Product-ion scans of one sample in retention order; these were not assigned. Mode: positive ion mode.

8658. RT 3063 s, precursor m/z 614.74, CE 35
{"peak_mz": [160.25, 265.20, 318.05, 368.98, 415.22, 587.69], "height": [90, 100, 16, 19, 24, 11]}

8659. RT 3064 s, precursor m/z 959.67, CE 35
{"peak_mz": [353.76, 693.17, 765.94, 785.81, 873.79, 899.60, 931.65, 959.72], "height": [38, 51, 48, 36, 40, 22, 31, 100]}

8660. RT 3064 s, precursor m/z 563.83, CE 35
{"peak_mz": [197.09, 541.36, 545.58], "height": [21, 75, 100]}

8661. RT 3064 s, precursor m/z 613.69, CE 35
{"peak_mz": [517.40, 552.21, 567.77], "height": [100, 75, 75]}

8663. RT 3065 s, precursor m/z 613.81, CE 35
{"peak_mz": [315.81, 568.68, 595.61, 596.87], "height": [16, 16, 100, 20]}

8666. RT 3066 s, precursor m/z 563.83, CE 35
{"peak_mz": [378.04, 426.09, 473.09, 546.31], "height": [90, 81, 100, 62]}

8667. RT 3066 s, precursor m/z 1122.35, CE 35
{"peak_mz": [746.25, 890.17, 891.27, 990.50, 1058.02, 1122.15], "height": [35, 11, 91, 100, 22, 50]}

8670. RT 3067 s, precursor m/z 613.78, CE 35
{"peak_mz": [300.15, 340.89, 371.07, 373.18, 469.29, 535.46, 549.11, 553.33, 572.98, 578.45, 585.21, 595.23, 596.05, 599.92, 604.38], "height": [16, 27, 5, 11, 29, 16, 20, 10, 15, 32, 35, 100, 28, 29, 20]}

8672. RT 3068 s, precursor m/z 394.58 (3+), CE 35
{"peak_mz": [149.04, 155.15, 167.08, 308.72, 313.18, 337.04, 340.66, 351.42, 359.12, 375.90, 377.28, 908.45], "height": [18, 73, 41, 27, 36, 39, 46, 32, 74, 53, 100, 13]}

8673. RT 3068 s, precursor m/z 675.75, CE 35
{"peak_mz": [399.76, 657.25], "height": [38, 100]}

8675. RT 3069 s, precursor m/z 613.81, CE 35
{"peak_mz": [450.34, 497.18, 529.22, 537.32, 545.30, 547.27, 567.92, 595.35, 596.18, 605.08], "height": [7, 24, 44, 13, 30, 15, 37, 100, 37, 46]}

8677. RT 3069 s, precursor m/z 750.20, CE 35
{"peak_mz": [293.88, 747.88], "height": [33, 100]}

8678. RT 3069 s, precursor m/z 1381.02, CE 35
{"peak_mz": [490.05, 1214.85, 1308.62], "height": [19, 100, 97]}

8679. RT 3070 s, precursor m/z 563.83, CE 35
{"peak_mz": [210.94, 312.97, 541.56], "height": [46, 36, 100]}

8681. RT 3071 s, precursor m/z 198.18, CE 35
{"peak_mz": [58.11, 80.91, 83.02, 84.97, 86.18, 94.86, 96.36, 96.97, 99.97, 107.12, 108.94, 111.09, 114.17, 120.91, 124.25, 125.16, 128.04, 137.10, 138.05, 156.90, 179.97, 188.68], "height": [12, 20, 100, 32, 15, 15, 11, 78, 32, 16, 44, 78, 26, 91, 38, 31, 34, 15, 11, 39, 35, 18]}

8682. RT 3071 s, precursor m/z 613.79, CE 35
{"peak_mz": [434.89, 596.13], "height": [88, 100]}

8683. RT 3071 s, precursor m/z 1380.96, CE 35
{"peak_mz": [1251.40, 1349.57], "height": [92, 100]}

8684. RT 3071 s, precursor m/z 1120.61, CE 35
{"peak_mz": [650.75, 1013.27], "height": [84, 100]}

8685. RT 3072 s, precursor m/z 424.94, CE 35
{"peak_mz": [182.83, 203.34, 214.33, 232.92, 235.34, 248.98, 253.71, 329.05, 381.33, 392.93, 405.29, 406.20, 407.33], "height": [22, 7, 21, 10, 41, 24, 59, 9, 9, 8, 6, 15, 100]}

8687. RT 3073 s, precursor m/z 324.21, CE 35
{"peak_mz": [212.08, 268.16], "height": [4, 100]}

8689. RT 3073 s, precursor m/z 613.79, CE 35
{"peak_mz": [444.82, 468.35, 505.13, 567.37, 568.76, 596.00], "height": [11, 14, 19, 46, 23, 100]}

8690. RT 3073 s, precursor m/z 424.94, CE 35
{"peak_mz": [239.52, 275.36, 319.19, 331.26, 363.11, 373.47, 379.23, 379.91, 386.63, 389.09, 394.22, 407.12], "height": [28, 20, 44, 13, 52, 45, 100, 53, 25, 44, 15, 41]}

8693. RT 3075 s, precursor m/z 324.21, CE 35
{"peak_mz": [268.15], "height": [100]}

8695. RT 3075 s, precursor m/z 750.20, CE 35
{"peak_mz": [262.47, 427.55, 467.45, 580.54, 669.17], "height": [74, 46, 100, 24, 17]}

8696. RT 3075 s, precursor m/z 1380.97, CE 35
{"peak_mz": [400.29], "height": [100]}

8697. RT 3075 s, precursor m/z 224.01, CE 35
{"peak_mz": [112.23, 177.90, 182.81, 200.99, 207.05, 214.99], "height": [6, 3, 100, 4, 30, 4]}

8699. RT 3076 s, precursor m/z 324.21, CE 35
{"peak_mz": [268.13], "height": [100]}

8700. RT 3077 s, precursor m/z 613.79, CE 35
{"peak_mz": [213.40, 252.49, 267.17, 385.50, 533.36, 560.68], "height": [41, 87, 50, 100, 68, 55]}

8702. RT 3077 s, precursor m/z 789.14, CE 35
{"peak_mz": [379.67, 536.76, 699.22, 771.33], "height": [52, 61, 52, 100]}

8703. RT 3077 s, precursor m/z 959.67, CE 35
{"peak_mz": [959.56], "height": [100]}

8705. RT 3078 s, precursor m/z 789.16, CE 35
{"peak_mz": [340.35, 725.88, 771.04], "height": [77, 100, 45]}

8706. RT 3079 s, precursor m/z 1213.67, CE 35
{"peak_mz": [941.14], "height": [100]}

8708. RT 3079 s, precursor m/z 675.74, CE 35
{"peak_mz": [525.78, 579.35, 647.68, 657.19, 657.88], "height": [17, 62, 21, 100, 45]}

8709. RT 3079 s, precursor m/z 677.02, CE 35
{"peak_mz": [321.13, 360.72, 511.53, 549.19, 607.85, 638.35, 658.63], "height": [100, 96, 21, 100, 68, 69, 27]}

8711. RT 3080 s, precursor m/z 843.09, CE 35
{"peak_mz": [663.19, 775.20, 793.46, 815.37], "height": [25, 73, 100, 17]}

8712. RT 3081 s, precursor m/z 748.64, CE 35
{"peak_mz": [690.47, 720.55, 725.60], "height": [100, 36, 95]}

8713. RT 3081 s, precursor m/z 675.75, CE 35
{"peak_mz": [580.81, 630.05, 630.69, 657.46], "height": [34, 100, 59, 13]}

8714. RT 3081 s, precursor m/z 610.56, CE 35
{"peak_mz": [231.00, 359.36, 365.42, 469.95, 572.66, 591.86, 592.86], "height": [34, 24, 36, 37, 45, 100, 34]}

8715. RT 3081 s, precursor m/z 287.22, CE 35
{"peak_mz": [155.12, 156.96, 160.98, 168.91, 174.82, 183.01, 187.08, 215.13, 217.16, 224.94, 226.38, 228.99, 241.14, 242.17, 246.07, 251.17, 256.47, 259.31, 269.22, 270.23], "height": [15, 19, 10, 7, 12, 19, 9, 10, 42, 8, 6, 9, 34, 5, 18, 15, 7, 19, 100, 11]}

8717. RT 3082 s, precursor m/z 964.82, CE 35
{"peak_mz": [728.31, 737.10, 890.88, 904.75, 915.91, 930.90, 947.28], "height": [100, 45, 52, 21, 73, 62, 87]}

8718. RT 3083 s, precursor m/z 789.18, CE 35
{"peak_mz": [771.55], "height": [100]}

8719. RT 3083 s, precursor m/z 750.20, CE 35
{"peak_mz": [741.21], "height": [100]}

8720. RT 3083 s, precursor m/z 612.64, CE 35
{"peak_mz": [258.20, 359.55, 585.99, 595.10], "height": [75, 31, 33, 100]}

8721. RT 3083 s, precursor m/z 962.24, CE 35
{"peak_mz": [835.92, 912.69, 944.91, 954.18, 956.24], "height": [42, 9, 39, 34, 100]}

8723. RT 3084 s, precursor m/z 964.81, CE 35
{"peak_mz": [586.09, 722.03, 729.42, 776.12, 916.64, 920.67, 931.24, 934.55, 946.51], "height": [10, 35, 27, 13, 41, 37, 100, 64, 40]}

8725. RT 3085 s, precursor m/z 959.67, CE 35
{"peak_mz": [417.13, 806.84, 878.16, 892.19, 895.19, 932.23, 933.13, 939.76, 941.41], "height": [9, 17, 30, 100, 23, 11, 44, 45, 14]}

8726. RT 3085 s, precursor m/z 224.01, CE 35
{"peak_mz": [177.78, 182.98, 196.10, 206.39, 207.11], "height": [7, 100, 4, 12, 31]}

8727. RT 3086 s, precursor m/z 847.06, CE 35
{"peak_mz": [336.23, 425.26, 511.12, 770.23, 792.76, 800.00, 803.87, 829.01], "height": [100, 55, 65, 39, 74, 38, 16, 45]}

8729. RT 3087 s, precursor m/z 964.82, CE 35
{"peak_mz": [314.66, 611.04, 935.30], "height": [19, 100, 17]}

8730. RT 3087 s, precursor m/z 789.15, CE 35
{"peak_mz": [770.79], "height": [100]}

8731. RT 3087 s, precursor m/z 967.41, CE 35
{"peak_mz": [267.93, 307.29, 704.03], "height": [100, 33, 12]}

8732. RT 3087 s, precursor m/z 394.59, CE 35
{"peak_mz": [193.03, 199.07, 263.82, 271.08, 280.28, 293.12, 297.29, 306.93, 307.79, 313.29, 314.15, 333.30, 341.13, 344.80, 353.11, 363.34, 374.03, 376.47, 377.25, 386.04], "height": [55, 18, 22, 14, 33, 9, 34, 11, 37, 6, 33, 6, 11, 21, 68, 8, 17, 100, 53, 21]}

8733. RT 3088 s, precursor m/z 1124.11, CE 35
{"peak_mz": [991.50, 1083.42, 1103.80], "height": [35, 100, 9]}

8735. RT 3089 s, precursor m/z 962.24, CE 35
{"peak_mz": [962.67], "height": [100]}

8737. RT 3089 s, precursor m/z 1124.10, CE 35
{"peak_mz": [714.61], "height": [100]}

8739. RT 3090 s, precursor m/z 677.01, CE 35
{"peak_mz": [192.98, 522.89], "height": [100, 86]}

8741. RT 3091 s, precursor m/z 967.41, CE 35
{"peak_mz": [326.82, 691.13, 694.92, 903.53, 922.87], "height": [35, 24, 15, 37, 100]}

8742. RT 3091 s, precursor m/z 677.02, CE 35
{"peak_mz": [359.28, 390.89, 615.26, 652.60], "height": [100, 22, 17, 13]}

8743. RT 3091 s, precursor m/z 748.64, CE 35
{"peak_mz": [310.09, 486.88, 556.19, 591.40, 636.23, 678.84, 710.21, 713.23, 721.58, 739.31, 748.58], "height": [100, 89, 22, 96, 42, 66, 52, 45, 32, 48, 44]}

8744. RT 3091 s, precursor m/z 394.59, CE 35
{"peak_mz": [149.17, 150.17, 169.82, 211.10, 212.04, 237.39, 247.19, 291.99, 293.00, 298.15, 305.30, 308.45, 309.29, 323.19, 329.66, 331.94, 348.81, 352.98, 353.77, 358.22, 359.21, 377.29], "height": [10, 8, 5, 15, 12, 16, 35, 8, 8, 27, 10, 15, 12, 49, 10, 21, 9, 7, 47, 22, 23, 100]}

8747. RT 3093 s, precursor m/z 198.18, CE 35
{"peak_mz": [68.90, 78.99, 82.97, 90.90, 93.06, 94.99, 97.13, 100.00, 107.07, 112.16, 114.13, 121.03, 125.14, 128.02, 134.88, 142.28, 151.95, 155.04, 156.95, 162.26, 162.98, 180.21], "height": [49, 16, 100, 17, 38, 75, 81, 36, 90, 19, 58, 56, 72, 23, 19, 19, 16, 17, 51, 17, 34, 41]}

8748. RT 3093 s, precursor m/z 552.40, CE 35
{"peak_mz": [244.18, 384.16, 480.83, 492.06, 532.10, 543.30], "height": [28, 60, 14, 25, 36, 100]}

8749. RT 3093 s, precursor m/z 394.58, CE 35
{"peak_mz": [135.28, 145.15, 167.01, 168.32, 188.01, 201.03, 204.27, 262.64, 267.32, 301.21, 353.37, 367.22, 377.19], "height": [12, 21, 6, 8, 15, 12, 26, 44, 6, 4, 11, 17, 100]}

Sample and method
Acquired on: LTQ-FT (Thermo Fisher Scientific)
Run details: blank injection
Title: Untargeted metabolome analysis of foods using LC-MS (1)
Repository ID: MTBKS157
